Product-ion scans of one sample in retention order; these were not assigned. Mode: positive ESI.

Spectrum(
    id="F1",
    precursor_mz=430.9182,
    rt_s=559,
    masses=[90.976,124.999,135.966,158.966,159.116,163.026,209.075,222.911,226.951,227.949,235.129,255.902,264.134,281.077,300.877,311.287,311.314,322.859,364.143,370.149,429.263,429.316],
    heights=[647,189,116,999,68,263,310,321,405,242,252,310,163,273,226,147,305,310,32,258,231,231]
)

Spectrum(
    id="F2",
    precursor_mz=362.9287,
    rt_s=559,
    masses=[95.081,158.966,226.953,240.059,247.241,300.884,358.239],
    heights=[286,999,229,264,163,304,136]
)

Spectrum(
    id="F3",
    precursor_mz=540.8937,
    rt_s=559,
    masses=[123.077,129.987,135.003,136.005,151.023,153.092,158.966,161.086,200.954,201.965,202.993,226.980,245.143,268.956,270.967,294.927,301.882,310.926,322.893,336.929,381.286,406.186,420.125,445.806,469.208,471.051,473.287,478.910,489.275,506.370,538.319,538.610,538.680,539.280,539.313],
    heights=[113,141,295,136,113,64,121,123,999,92,146,162,118,149,98,118,100,121,149,98,95,113,67,108,141,172,105,123,72,100,103,87,123,144,77]
)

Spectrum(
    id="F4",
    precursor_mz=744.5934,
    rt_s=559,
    masses=[115.112,122.095,147.101,184.077,195.132,268.939,282.273,336.926,362.940,382.305,404.927,430.921,472.898,473.906,474.933,540.834,541.872,543.049,544.873,547.166,568.861,595.365,603.555,606.556,615.244,616.807,628.779,632.806,634.260,652.956,662.778,681.481,740.559,742.548,742.591,744.587],
    heights=[364,284,240,629,345,253,395,314,247,475,999,259,284,364,302,278,253,259,284,265,265,314,284,444,240,265,302,351,333,278,358,314,247,413,290,851]
)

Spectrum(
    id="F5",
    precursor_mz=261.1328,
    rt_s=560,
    masses=[104.047,147.070,174.052,175.063,176.066,188.071,189.074,248.124],
    heights=[386,221,116,999,417,374,294,233]
)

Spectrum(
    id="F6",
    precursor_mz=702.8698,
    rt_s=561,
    masses=[125.003,139.958,150.127,158.963,179.066,184.075,193.124,226.953,227.163,227.244,227.958,240.006,293.129,294.946,313.267,362.926,363.805,363.919,368.822,388.239,414.863,418.247,430.918,458.851,466.316,500.832,504.227,506.854,516.338,530.086,566.888,572.817,582.883,618.778,628.420,692.995],
    heights=[129,214,126,164,167,154,230,999,91,76,208,113,186,161,135,473,113,126,132,91,132,167,120,176,158,101,104,186,151,139,158,107,69,145,104,95]
)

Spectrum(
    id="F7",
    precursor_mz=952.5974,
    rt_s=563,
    masses=[158.963,226.953,227.955,270.970,294.946,430.910,472.893,497.932,540.904,540.941,608.892,610.897,634.862,750.771,771.658,772.736,799.846,805.891,809.873,813.627,835.566,837.627,845.305,878.862,881.632,883.920,884.610,885.613,886.616,886.768,887.650,893.573,906.545,906.607,907.584,938.462],
    heights=[116,139,159,159,194,165,174,136,113,159,174,139,162,116,156,110,125,191,125,125,122,116,174,119,119,151,999,756,122,127,136,145,113,379,127,139]
)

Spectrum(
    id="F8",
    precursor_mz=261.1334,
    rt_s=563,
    masses=[130.022,130.058,135.004,147.065,163.135,175.064,176.068,180.978,188.063,189.113,234.111,245.118,248.131],
    heights=[37,143,192,596,391,999,385,130,74,329,397,304,372]
)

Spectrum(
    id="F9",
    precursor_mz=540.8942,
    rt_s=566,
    masses=[135.005,158.967,200.952,202.056,222.914,226.951,228.963,235.120,265.964,270.996,344.851,349.129,358.220,380.843,400.869,402.871,415.236,465.796,467.287,475.306,486.224,499.319,520.598,524.497,537.341,538.586],
    heights=[473,194,999,65,146,259,82,135,90,115,121,138,121,189,121,93,68,172,175,169,144,104,53,101,90,144]
)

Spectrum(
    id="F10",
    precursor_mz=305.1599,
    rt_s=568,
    masses=[91.054,175.020,211.014,212.235,212.258,213.237,249.135,260.145,305.158],
    heights=[426,44,478,632,433,448,323,118,999]
)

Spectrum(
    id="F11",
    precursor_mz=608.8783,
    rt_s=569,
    masses=[132.986,133.083,158.967,177.122,181.088,197.980,200.953,225.077,226.955,227.961,249.161,253.153,262.048,265.961,268.946,270.983,282.146,306.147,320.851,328.139,336.938,337.159,349.151,362.929,378.904,390.851,397.227,398.879,441.312,497.852,522.584,576.405,591.786,605.370,606.405,607.140],
    heights=[87,158,204,195,173,121,999,155,257,288,133,179,118,136,167,114,145,155,124,167,272,130,139,152,96,114,136,111,96,133,133,167,136,167,155,108]
)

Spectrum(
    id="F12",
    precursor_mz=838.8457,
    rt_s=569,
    masses=[146.980,184.074,185.086,203.184,226.949,227.955,265.971,282.183,329.160,362.934,416.872,430.915,431.922,452.508,493.293,498.891,500.823,500.916,546.803,566.841,566.892,567.775,620.825,654.633,657.832,662.798,664.746,684.831,689.761,703.872,750.514,767.580,782.568,835.698,836.636,836.675],
    heights=[224,164,212,224,876,194,216,257,198,645,168,999,183,171,164,358,168,190,190,220,298,179,171,186,168,246,205,168,164,190,246,168,239,168,198,384]
)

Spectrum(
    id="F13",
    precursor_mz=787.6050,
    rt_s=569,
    masses=[184.075,185.072,186.081,189.995,216.920,226.955,242.923,243.940,263.239,270.993,295.947,298.923,313.873,362.948,376.903,378.916,380.956,448.862,468.846,469.286,489.904,505.358,527.304,603.545,604.565,605.554,606.577,606.915,608.769,619.799,624.833,632.763,724.487,782.442,784.572,787.612],
    heights=[999,168,76,81,67,121,64,74,74,66,64,67,80,76,80,99,61,71,66,65,70,74,64,91,69,91,70,84,79,71,72,69,62,66,86,104]
)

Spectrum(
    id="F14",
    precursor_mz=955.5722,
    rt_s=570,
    masses=[158.966,175.956,226.951,265.961,288.943,434.893,474.920,488.874,493.258,498.843,590.775,605.557,641.857,688.852,725.772,739.801,742.266,788.410,793.891,799.913,808.582,816.280,823.717,825.586,825.804,828.837,839.760,846.787,848.154,854.309,884.585,885.608,886.579,889.562,952.625,955.574],
    heights=[512,464,719,312,400,320,448,272,328,312,344,320,360,431,408,312,480,464,352,431,312,408,400,272,288,288,360,384,551,623,655,296,336,272,312,999]
)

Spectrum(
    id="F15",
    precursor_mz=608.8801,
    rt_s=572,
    masses=[129.990,135.001,158.963,161.098,176.976,200.953,226.954,251.086,255.228,265.963,268.962,283.297,321.321,326.914,336.337,336.930,337.868,362.853,375.302,386.844,403.215,407.237,416.864,435.246,448.866,488.821,494.802,521.170,546.389,546.486,556.847,605.464,605.787,606.449,606.532,606.939],
    heights=[178,175,323,166,203,999,289,98,169,292,111,200,117,175,89,135,188,98,178,89,166,157,108,129,126,117,166,98,243,111,101,129,148,138,105,188]
)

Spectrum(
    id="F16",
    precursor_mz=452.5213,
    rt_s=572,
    masses=[151.035,158.966,230.934,232.069,256.313,270.322,300.877,313.884,322.864,323.867,371.165,382.309,391.252,413.268,438.778,449.144,450.199,450.271,452.522],
    heights=[101,101,87,123,144,104,140,51,120,79,207,87,130,104,79,67,132,91,999]
)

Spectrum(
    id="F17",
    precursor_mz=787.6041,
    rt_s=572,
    masses=[158.973,184.075,185.081,219.192,226.956,297.177,378.915,379.908,413.270,413.312,430.951,446.895,447.904,513.953,514.899,519.055,582.893,584.913,603.537,604.524,605.557,626.794,631.822,648.915,653.994,670.807,686.790,691.587,700.750,719.865,740.819,783.571,783.980,784.573,786.043,787.606],
    heights=[312,999,207,207,194,253,211,375,333,253,240,232,371,198,211,253,202,198,278,228,253,202,194,202,223,202,198,341,207,219,236,312,202,282,223,624]
)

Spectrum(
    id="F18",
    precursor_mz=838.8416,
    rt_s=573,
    masses=[120.965,135.002,158.968,184.080,220.136,226.955,294.947,304.978,354.321,362.269,362.927,413.288,430.914,441.289,451.911,455.234,498.908,498.967,535.870,607.317,622.313,626.829,636.854,640.859,645.133,651.543,654.254,733.158,749.522,776.594,778.645,782.582,808.582,835.653,836.617,836.674],
    heights=[186,173,173,154,148,999,315,180,261,192,302,158,347,170,148,265,343,139,214,158,139,173,173,161,217,139,135,142,145,183,145,173,199,202,154,145]
)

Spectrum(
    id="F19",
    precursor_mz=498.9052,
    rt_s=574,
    masses=[108.084,158.965,162.054,162.937,165.050,197.983,226.951,227.112,227.955,230.946,231.930,242.796,261.118,262.890,285.102,307.224,322.779,323.870,340.878,366.898,371.168,385.237,429.288,439.012,454.682,455.315,496.550,497.272,497.333,497.373],
    heights=[141,999,110,138,48,102,816,76,105,210,110,36,98,50,83,29,148,98,143,93,93,93,117,162,93,83,124,119,79,50]
)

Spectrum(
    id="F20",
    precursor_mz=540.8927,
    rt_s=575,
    masses=[132.988,135.005,158.953,162.059,200.953,226.953,254.281,270.976,271.111,292.901,310.929,313.059,316.888,342.206,390.851,403.195,407.277,420.856,432.204,458.855,481.300,491.333,497.275,537.576,537.835,538.259,539.256],
    heights=[264,638,167,277,999,238,220,141,194,189,180,75,163,128,145,246,75,185,150,224,207,185,286,176,119,211,286]
)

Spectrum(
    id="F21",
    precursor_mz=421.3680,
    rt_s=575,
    masses=[146.978,150.131,158.963,203.062,209.084,210.124,216.920,222.199,222.908,240.920,241.922,244.890,252.153,262.906,280.921,301.886,357.147,377.240,406.238,419.302],
    heights=[459,360,352,205,180,475,549,491,999,491,377,246,475,672,352,262,426,336,344,418]
)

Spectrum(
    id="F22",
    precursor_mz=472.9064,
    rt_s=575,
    masses=[116.902,129.990,130.012,135.009,147.991,184.883,197.972,200.954,224.907,225.887,226.956,227.085,229.909,242.917,247.099,266.003,279.116,295.115,300.884,405.151,420.860,429.296,446.794,470.248,471.335],
    heights=[93,280,50,431,338,259,295,999,237,201,309,345,259,388,266,144,266,316,345,503,259,331,417,288,381]
)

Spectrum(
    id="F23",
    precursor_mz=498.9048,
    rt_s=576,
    masses=[149.007,150.124,156.145,158.964,159.966,174.956,176.952,181.085,193.055,197.972,224.158,226.954,227.100,227.904,240.920,251.074,279.079,281.107,300.884,322.880,324.870,340.875,341.239,344.847,382.344,416.880,429.845,456.292,463.796,496.286,496.552,497.217],
    heights=[136,93,115,999,166,134,102,131,77,163,174,449,29,43,93,192,104,102,91,134,120,107,179,96,115,134,99,83,166,128,88,67]
)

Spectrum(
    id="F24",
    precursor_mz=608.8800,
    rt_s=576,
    masses=[129.989,135.001,158.966,200.816,200.955,201.956,207.049,226.955,226.977,230.925,249.113,265.962,266.968,270.976,285.005,293.173,335.043,345.827,375.171,407.241,413.268,447.909,449.338,472.897,473.347,474.873,487.397,560.750,564.351,577.528,587.818,590.635,605.415,605.508,606.444,607.361],
    heights=[175,150,106,91,999,123,101,123,113,84,125,128,103,150,93,130,81,101,84,116,101,89,81,106,84,108,101,86,84,135,106,111,111,81,194,96]
)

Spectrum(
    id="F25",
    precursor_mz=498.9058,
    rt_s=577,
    masses=[90.975,131.006,137.059,138.156,158.964,159.967,161.091,172.112,195.955,226.952,227.022,228.957,240.284,249.169,249.914,252.919,255.120,278.913,282.327,285.129,300.891,320.861,322.875,343.212,346.842,354.315,379.314,390.839,425.232,441.312,453.304,481.182,496.326,496.543,496.809,497.390],
    heights=[132,130,107,104,999,132,28,125,15,437,130,97,155,117,104,112,142,112,104,155,97,102,107,112,38,97,31,89,92,61,104,71,84,135,109,86]
)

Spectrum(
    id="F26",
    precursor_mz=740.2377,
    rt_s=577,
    masses=[120.969,129.983,184.075,185.078,227.958,260.151,265.962,276.932,277.313,347.027,352.178,362.921,365.051,367.291,381.296,382.305,401.933,413.272,437.216,449.107,534.144,636.779,682.479,699.213,699.308,699.433,699.539,700.220,701.214,702.219,703.232,704.743,717.218,737.535,738.538,738.572],
    heights=[113,78,249,75,88,83,155,85,82,70,73,91,69,72,289,104,137,75,112,94,100,72,124,999,116,82,73,847,881,331,113,70,107,70,70,70]
)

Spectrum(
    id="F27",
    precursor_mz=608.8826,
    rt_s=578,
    masses=[90.977,135.018,150.080,158.968,185.062,197.085,197.977,200.953,215.098,225.083,226.954,263.239,265.964,270.980,282.922,284.280,299.067,323.161,336.936,338.827,413.260,415.204,421.869,423.256,427.730,431.410,453.232,493.413,500.832,605.401,605.440,605.503,606.390,606.517,606.688,606.812],
    heights=[168,154,127,148,195,163,127,999,106,177,384,186,115,189,118,177,157,171,121,127,118,151,121,145,142,127,112,145,130,127,130,183,154,124,165,142]
)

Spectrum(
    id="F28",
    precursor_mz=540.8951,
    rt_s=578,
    masses=[129.990,135.005,136.005,140.956,151.135,158.968,200.953,201.954,226.952,256.262,265.968,268.975,270.985,272.183,282.317,317.214,322.868,335.178,336.918,370.877,392.351,441.346,470.369,480.558,482.519,497.288,499.279,516.781,537.613,539.308],
    heights=[179,218,120,213,222,149,999,269,577,111,85,213,256,132,158,260,205,128,149,201,26,213,90,145,145,90,145,102,171,55]
)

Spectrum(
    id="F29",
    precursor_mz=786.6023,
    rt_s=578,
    masses=[117.031,184.075,184.132,185.077,220.186,226.956,233.077,240.917,305.138,306.143,362.932,370.195,379.924,430.930,446.896,447.905,447.985,468.860,470.951,511.907,515.909,599.510,600.250,603.557,650.863,678.803,723.485,724.498,725.499,780.556,782.549,783.535,783.592,784.570,784.585,786.599],
    heights=[62,999,77,92,55,123,45,55,47,46,52,44,47,48,59,45,57,44,47,44,53,131,68,45,51,63,55,83,66,55,53,58,108,80,80,145]
)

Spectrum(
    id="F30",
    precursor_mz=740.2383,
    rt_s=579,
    masses=[158.963,184.078,200.949,206.059,226.951,265.966,336.929,362.928,381.297,400.920,401.941,404.907,424.850,442.857,461.288,490.817,503.293,537.530,553.806,555.812,591.632,599.526,605.234,626.839,627.218,640.889,671.434,681.496,699.212,700.217,700.229,701.213,703.402,704.210,717.230,736.476],
    heights=[141,161,238,161,258,268,144,171,315,215,144,164,181,171,148,168,144,171,168,201,158,198,144,194,221,158,205,329,999,184,355,379,141,137,137,148]
)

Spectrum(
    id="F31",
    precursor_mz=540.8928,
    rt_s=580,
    masses=[128.955,129.987,135.007,158.963,200.952,255.925,263.119,265.981,266.059,267.111,268.926,269.155,270.980,279.059,286.273,306.920,308.166,335.210,350.894,352.192,390.866,408.166,415.403,416.897,430.873,451.492,457.326,484.322,492.750,520.580,522.652,535.921,537.586,538.324,538.601],
    heights=[108,100,169,127,999,27,137,125,110,147,69,86,100,15,108,122,137,120,147,78,110,105,81,135,130,142,93,115,132,59,105,86,115,71,120]
)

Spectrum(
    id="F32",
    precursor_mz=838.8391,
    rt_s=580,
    masses=[136.944,146.976,158.964,173.074,173.129,184.072,208.006,226.953,294.942,333.253,336.940,362.698,362.928,364.937,379.943,422.896,427.179,430.921,431.905,432.916,498.911,499.915,554.926,566.893,590.804,600.509,636.759,654.569,694.767,700.739,701.245,780.554,781.555,802.454,834.640,835.597],
    heights=[277,273,505,221,173,425,369,999,329,180,177,229,614,180,305,245,185,802,213,173,405,277,173,185,193,180,265,213,180,185,177,273,245,217,177,189]
)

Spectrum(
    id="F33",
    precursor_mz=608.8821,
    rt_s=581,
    masses=[165.088,174.943,198.956,200.955,200.982,222.887,226.955,227.946,265.961,271.130,301.215,328.348,336.932,353.224,362.925,374.893,393.160,398.863,404.920,408.161,408.906,416.888,421.309,443.238,464.302,497.550,539.216,539.345,545.198,566.372,576.892,580.776,598.488,606.515,606.552,606.681],
    heights=[182,161,169,999,195,165,220,169,385,207,216,300,203,199,174,237,161,152,186,190,178,186,169,148,148,178,233,267,174,279,279,178,203,339,300,207]
)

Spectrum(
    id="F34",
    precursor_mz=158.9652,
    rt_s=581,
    masses=[118.064,145.076,146.083],
    heights=[371,999,355]
)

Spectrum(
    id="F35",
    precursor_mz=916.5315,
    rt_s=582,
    masses=[97.098,158.968,226.952,326.059,376.900,420.901,447.383,505.045,558.574,566.887,575.994,618.130,648.271,658.823,668.781,678.258,678.637,703.529,721.490,733.303,754.259,774.690,780.557,781.551,782.572,784.821,786.389,791.856,792.590,798.760,804.728,809.652,847.639,850.208,850.562,852.786],
    heights=[199,202,418,146,133,226,156,169,156,149,212,149,153,216,136,216,202,149,139,169,143,186,999,680,156,143,166,169,199,219,166,179,156,156,136,159]
)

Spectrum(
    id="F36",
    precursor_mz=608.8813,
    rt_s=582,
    masses=[129.992,135.002,158.968,183.951,199.875,200.954,201.070,226.954,242.938,247.091,249.191,263.135,270.977,298.916,322.880,324.877,330.903,336.702,336.927,353.258,357.223,376.336,388.133,473.395,474.812,478.353,534.857,538.841,576.911,577.270,597.484,605.386,605.508,606.194,606.433,607.327],
    heights=[91,115,135,88,128,999,84,214,119,77,80,80,283,77,97,71,99,93,66,82,62,95,113,99,82,62,84,80,99,141,62,51,80,62,82,57]
)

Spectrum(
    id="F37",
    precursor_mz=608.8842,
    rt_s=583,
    masses=[123.044,135.006,156.990,158.966,159.971,179.074,193.083,194.201,197.966,200.953,201.951,226.957,228.954,249.116,268.947,270.985,271.981,283.257,284.303,294.955,336.925,378.907,390.870,395.250,398.883,405.015,405.099,440.853,441.162,445.789,475.866,541.232,547.441,605.435,606.307,606.488],
    heights=[239,319,194,501,186,228,220,247,198,999,220,350,209,198,365,380,224,190,186,228,319,224,167,194,194,163,270,216,171,251,167,175,224,251,175,167]
)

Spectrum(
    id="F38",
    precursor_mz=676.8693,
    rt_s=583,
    masses=[131.070,135.004,153.060,184.073,195.134,200.953,223.090,226.956,243.935,251.118,263.161,268.936,270.972,272.029,279.132,283.230,317.218,321.247,336.933,337.097,362.936,404.921,405.392,417.002,429.878,461.391,480.827,507.835,514.874,542.794,597.474,598.477,605.876,624.818,656.557,661.436],
    heights=[197,376,190,485,182,999,142,226,120,200,175,131,98,197,248,200,179,106,656,193,128,179,142,135,128,164,175,241,120,113,113,171,146,80,84,106]
)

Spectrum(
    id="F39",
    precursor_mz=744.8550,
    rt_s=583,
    masses=[135.004,146.985,156.096,184.074,185.076,200.956,226.952,270.986,310.305,336.932,339.289,340.254,351.226,362.924,380.338,404.919,405.067,420.921,433.848,437.383,454.822,472.920,478.779,482.313,537.521,566.907,576.367,591.467,603.535,604.543,605.569,679.492,683.514,714.429,721.479,741.431],
    heights=[235,285,273,999,214,441,344,210,302,743,206,193,243,218,180,290,206,193,197,193,319,382,281,193,193,210,243,193,348,210,332,206,197,231,193,218]
)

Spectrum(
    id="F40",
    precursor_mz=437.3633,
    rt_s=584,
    masses=[73.948,158.961,165.053,177.074,194.082,230.858,265.137,343.116,346.297,357.140,371.161],
    heights=[184,999,876,630,707,922,677,799,354,599,461]
)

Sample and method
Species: Homo sapiens
Instrument: maXis
Preparation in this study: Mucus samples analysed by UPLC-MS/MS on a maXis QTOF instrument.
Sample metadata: material: sinus mucus
Study: CF sinusitis samples
